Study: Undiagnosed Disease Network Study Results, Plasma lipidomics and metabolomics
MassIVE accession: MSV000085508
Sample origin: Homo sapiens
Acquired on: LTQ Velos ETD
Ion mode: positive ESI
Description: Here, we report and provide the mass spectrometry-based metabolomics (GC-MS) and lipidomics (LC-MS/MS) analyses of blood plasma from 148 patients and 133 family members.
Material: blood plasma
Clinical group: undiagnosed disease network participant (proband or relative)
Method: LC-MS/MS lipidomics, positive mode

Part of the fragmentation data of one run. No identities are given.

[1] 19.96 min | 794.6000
- Strong (25-100%): 184.0924
- Weak (0-25%): 185.0634; 186.0578; 526.3635; 527.3906; 611.6074; 735.5184

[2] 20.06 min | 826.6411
- Strong (25-100%): 768.6682
- Weak (0-25%): 184.1217; 268.1004; 463.3182; 464.2763; 554.5367; 559.6362; 561.3327; 627.5724; 641.6474; 681.3650; 683.3607; 767.9921; 794.6265; 796.6562; 808.7218

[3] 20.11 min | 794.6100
- Strong (25-100%): 184.0291; 735.5015
- Weak (0-25%): 611.5255; 734.7469

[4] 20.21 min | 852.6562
- Strong (25-100%): 794.6199
- Weak (0-25%): 464.3597; 465.2934; 563.7877; 568.5391; 644.3871; 711.6506; 792.3137; 793.3867; 803.6935; 807.6396; 808.7172; 832.6620; 834.6727

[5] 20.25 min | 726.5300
- Strong (25-100%): 362.3266; 364.3106; 365.3099; 366.3011; 708.6051
- Weak (0-25%): 361.3206; 363.3531; 707.6685

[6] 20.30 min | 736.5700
- Strong (25-100%): 184.0732
- Weak (0-25%): 124.9998; 185.0769; 186.0776

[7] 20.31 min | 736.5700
- Strong (25-100%): 184.0862; 185.0949
- Weak (0-25%): 186.0896

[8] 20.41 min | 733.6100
- Strong (25-100%): 184.0144; 184.9990
- Weak (0-25%): 186.1214; 715.5947

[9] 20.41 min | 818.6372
- Strong (25-100%): 183.9538; 760.5480
- Weak (0-25%): 526.4055; 758.8826; 759.5687

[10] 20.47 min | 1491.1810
- Strong (25-100%): 731.5223; 760.5269; 943.5635
- Weak (0-25%): 745.6300; 774.5371

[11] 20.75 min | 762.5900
- Strong (25-100%): 184.0246; 185.0105
- Weak (0-25%): 186.0043; 378.2128; 385.2454

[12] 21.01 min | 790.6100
- Strong (25-100%): 184.0732; 185.0769; 186.0777
- Weak (0-25%): 124.9997; 187.0810

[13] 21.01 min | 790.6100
- Strong (25-100%): 184.0455; 185.0531; 186.0513
- Weak (0-25%): 187.0166

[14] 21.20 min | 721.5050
- Strong (25-100%): 184.1251; 580.5519; 634.1565; 663.5545; 675.7218
- Weak (0-25%): 280.1300; 282.3384; 597.7814

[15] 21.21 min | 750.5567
- Strong (25-100%): 184.0734; 495.2664; 551.3290; 607.3917
- Weak (0-25%): 146.9818; 185.0773; 387.2892; 439.2038; 604.5408; 626.5211; 663.4537

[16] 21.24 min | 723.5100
- Strong (25-100%): 663.4907; 664.3914
- Weak (0-25%): 598.7242; 599.6509; 608.4341; 625.5669; 686.1111; 705.6558; 714.6058

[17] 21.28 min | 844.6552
- Strong (25-100%): 183.9987; 785.5226; 786.5562
- Weak (0-25%): 550.2622; 659.5927; 661.5699; 752.6268; 760.7068; 784.6285; 812.4639; 844.6573

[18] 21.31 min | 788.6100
- Strong (25-100%): 184.0107
- Weak (0-25%): 185.0116; 185.9788

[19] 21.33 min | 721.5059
- Strong (25-100%): 184.0732; 185.0769
- Weak (0-25%): 186.0777; 187.0806

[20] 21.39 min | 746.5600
- Strong (25-100%): 184.0234; 605.5467
- Weak (0-25%): 185.0333; 603.5604; 604.5609; 728.6740

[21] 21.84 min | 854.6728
- Strong (25-100%): 796.6528
- Weak (0-25%): 184.0483; 470.3585; 490.5517; 494.4042; 520.3174; 555.5253; 717.6008; 732.7346; 769.7342; 794.6342; 795.6165; 798.1284; 822.8878; 836.6918; 837.6161

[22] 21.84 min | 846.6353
- Strong (25-100%): 184.0019; 786.5249; 787.5365
- Weak (0-25%): 526.3095; 560.4646

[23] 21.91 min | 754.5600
- Strong (25-100%): 392.3094; 393.2836; 394.2747; 736.5792
- Weak (0-25%): 361.2535; 362.2664; 363.2789; 735.5724

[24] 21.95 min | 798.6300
- Strong (25-100%): 184.0205
- Weak (0-25%): 184.9952; 186.0015

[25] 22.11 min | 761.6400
- Strong (25-100%): 184.0358; 185.0435
- Weak (0-25%): 186.1254; 743.6285

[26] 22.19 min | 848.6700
- Strong (25-100%): 184.0593; 789.6315; 790.6926
- Weak (0-25%): 665.6799; 810.6324

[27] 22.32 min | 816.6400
- Strong (25-100%): 184.0392; 185.0252
- Weak (0-25%): 186.0376

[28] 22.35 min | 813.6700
- Strong (25-100%): 184.0880; 185.0749
- Weak (0-25%): 186.0735; 795.7817

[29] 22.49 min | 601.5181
- Strong (25-100%): 263.2096; 265.2025; 319.2227; 339.2453; 509.4417; 527.4698; 545.4786; 583.4696; 601.5237
- Weak (0-25%): 135.1499; 149.0776; 161.1410; 163.1158; 175.1773; 177.0962; 189.1373; 245.1941; 247.1940; 249.1685; 301.2667; 321.2667; 323.3138; 335.2308; 337.2395; 347.3240; 419.3740; 433.3842; 447.5178; 461.4482; 475.4630; 489.3961; 491.5289; 503.4050; 505.4240; 517.4155; 519.4938

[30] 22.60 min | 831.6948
- Strong (25-100%): 184.0421; 831.7001
- Weak (0-25%): 813.7424

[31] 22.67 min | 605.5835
- Strong (25-100%): 299.2061; 346.2789; 570.5155; 588.5217
- Weak (0-25%): 300.1620; 345.3401; 569.5257; 587.9084

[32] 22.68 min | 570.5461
- Strong (25-100%): 225.1598; 254.2712; 272.2887; 299.2350
- Weak (0-25%): 121.0843; 123.0992; 135.1025; 137.0747; 149.0906; 151.1120; 158.1748; 163.1075; 172.2007; 207.1780; 253.3097; 271.3281; 328.3032; 496.5196

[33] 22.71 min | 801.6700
- Strong (25-100%): 184.0495
- Weak (0-25%): 185.0664; 186.0733; 782.7603; 783.8026

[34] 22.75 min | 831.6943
- Strong (25-100%): 184.0260; 447.4137; 813.6821
- Weak (0-25%): 385.2457; 386.2422; 446.3183; 648.6832; 772.6526

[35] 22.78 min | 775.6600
- Strong (25-100%): 184.0707; 185.0512
- Weak (0-25%): 186.0416; 651.6232; 756.6787; 757.6710

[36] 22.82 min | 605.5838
- Strong (25-100%): 299.2095; 346.3195; 570.5735; 588.5325
- Weak (0-25%): 264.2459; 265.2943; 300.2725; 345.3028; 569.6684; 587.5632

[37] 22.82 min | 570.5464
- Strong (25-100%): 225.2193; 272.3085; 299.2904; 552.6237
- Weak (0-25%): 123.0999; 135.0993; 149.1013; 158.2002; 172.2022; 273.3343; 300.2984; 328.3885; 496.5772; 551.6481

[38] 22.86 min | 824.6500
- Strong (25-100%): 184.0588; 764.7397; 765.6448; 824.6429
- Weak (0-25%): 185.1126; 641.6915; 763.7064

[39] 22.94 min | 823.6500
- Strong (25-100%): 764.6617
- Weak (0-25%): 184.0732; 640.7314; 763.7181

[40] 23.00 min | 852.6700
- Strong (25-100%): 183.9890
- Weak (0-25%): 185.0213; 186.0290; 792.5682; 793.5806; 852.6661
